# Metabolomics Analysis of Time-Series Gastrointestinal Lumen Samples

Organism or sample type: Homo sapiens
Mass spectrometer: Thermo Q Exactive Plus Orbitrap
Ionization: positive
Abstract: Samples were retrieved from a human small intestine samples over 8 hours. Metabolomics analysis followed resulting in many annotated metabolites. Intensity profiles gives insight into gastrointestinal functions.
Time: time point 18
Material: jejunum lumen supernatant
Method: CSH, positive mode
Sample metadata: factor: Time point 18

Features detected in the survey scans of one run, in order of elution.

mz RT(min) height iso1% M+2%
225.2101 2.47 1.0e5 - -
504.3911 2.48 1.5e5 21 -
362.9276 2.48 1.4e5 - -
434.0185 2.48 1.2e5 - -
270.2803 2.48 1.1e5 - -
481.3153 2.49 1.3e5 - -
466.8867 2.49 1.0e5 - -
214.1163 2.49 1.2e5 - -
214.0713 2.52 2.6e5 - -
393.3215 2.52 1.2e5 - -
135.1020 2.53 5.0e5 - -
566.3507 2.53 1.0e5 - -
288.9232 2.54 6.1e5 - -
278.8943 2.54 2.3e5 - -
187.0582 2.54 1.8e5 - -
312.3636 2.54 1.3e5 - -
430.9153 2.54 1.1e5 - -
142.1596 2.54 9.3e4 - -
214.0332 2.55 5.8e5 - -
331.2855 2.55 3.2e5 - -
714.6083 2.55 3.0e5 57 -
683.5462 2.55 2.9e5 53 -
691.5321 2.55 2.8e5 52 -
313.2748 2.55 2.2e5 - -
483.2260 2.55 1.9e5 29 -
369.2417 2.55 1.6e5 - -
240.1813 2.55 9.8e4 - -
196.1204 2.55 9.7e4 - -
166.0981 2.55 9.5e4 - -
415.2382 2.55 2.0e5 - -
388.3434 2.55 1.4e5 - -
214.0677 2.55 1.1e5 - -
337.3090 2.57 1.7e5 - -
144.9828 2.57 2.0e5 - -
639.1467 2.57 9.1e4 - -
214.1464 2.58 4.9e5 - -
441.2003 2.58 2.7e5 33 -
509.1883 2.58 1.7e5 - -
571.1592 2.58 1.4e5 21 -
367.1959 2.58 1.3e5 - -
373.2128 2.59 3.2e5 - -
214.0368 2.59 2.9e5 - -
346.2756 2.59 2.0e5 - -
435.1834 2.59 1.6e5 18 -
503.1711 2.59 1.3e5 - -
282.2804 2.60 1.9e5 - -
196.1802 2.60 1.8e5 - -
214.0304 2.61 4.2e5 - -
404.2963 2.61 1.1e5 - -
284.3324 2.62 1.3e5 - -
214.0645 2.62 1.3e5 - -
466.3310 2.62 1.2e5 - -
197.1682 2.62 9.7e4 - -
252.0468 2.63 1.7e5 - -
213.2293 2.63 1.2e5 - -
430.3906 2.64 2.3e5 - -
424.8984 2.64 1.5e5 - -
230.1412 2.64 9.5e4 - -
439.3159 2.65 6.4e5 25 -
346.8820 2.65 1.7e5 - -
125.9867 2.65 1.4e5 - -
214.0679 2.65 1.3e5 - -
345.3013 2.65 9.2e4 - -
462.3922 2.66 1.4e5 - -
414.8699 2.66 9.8e4 - -
456.8582 2.67 9.6e4 - -
398.8991 2.67 9.6e4 - -
702.4967 2.68 2.7e5 56 -
695.3947 2.68 2.4e5 56 -
399.3960 2.68 9.6e4 - -
679.4209 2.69 5.8e5 40 10
674.4655 2.69 4.5e5 41 -
362.9277 2.69 1.4e5 - -
430.9153 2.69 1.1e5 - -
466.8869 2.69 9.5e4 - -
369.2415 2.69 9.1e4 - -
135.1020 2.72 5.4e5 - -
538.3889 2.72 1.5e5 22 -
259.1485 2.72 6.5e5 - -
214.1499 2.72 4.9e5 - -
213.2293 2.72 1.6e5 - -
214.9565 2.72 1.5e5 - -
479.1710 2.73 2.3e5 - -
395.2574 2.73 1.4e5 - -
628.2461 2.73 1.2e5 - -
441.2538 2.73 1.2e5 - -
246.2439 2.73 1.1e5 - -
615.1464 2.73 1.0e5 - -
779.6346 2.73 9.2e4 - -
357.3013 2.74 5.9e5 22 -
742.5667 2.74 2.6e5 - -
374.3277 2.74 1.9e5 - -
766.6419 2.74 1.7e5 - -
339.2907 2.74 1.7e5 - -
485.1880 2.74 1.5e5 - -
509.2416 2.74 1.1e5 - -
553.1757 2.74 1.0e5 58 -
265.2536 2.74 9.0e4 - -
349.2128 2.75 4.4e5 25 -
236.1685 2.75 3.9e5 - -
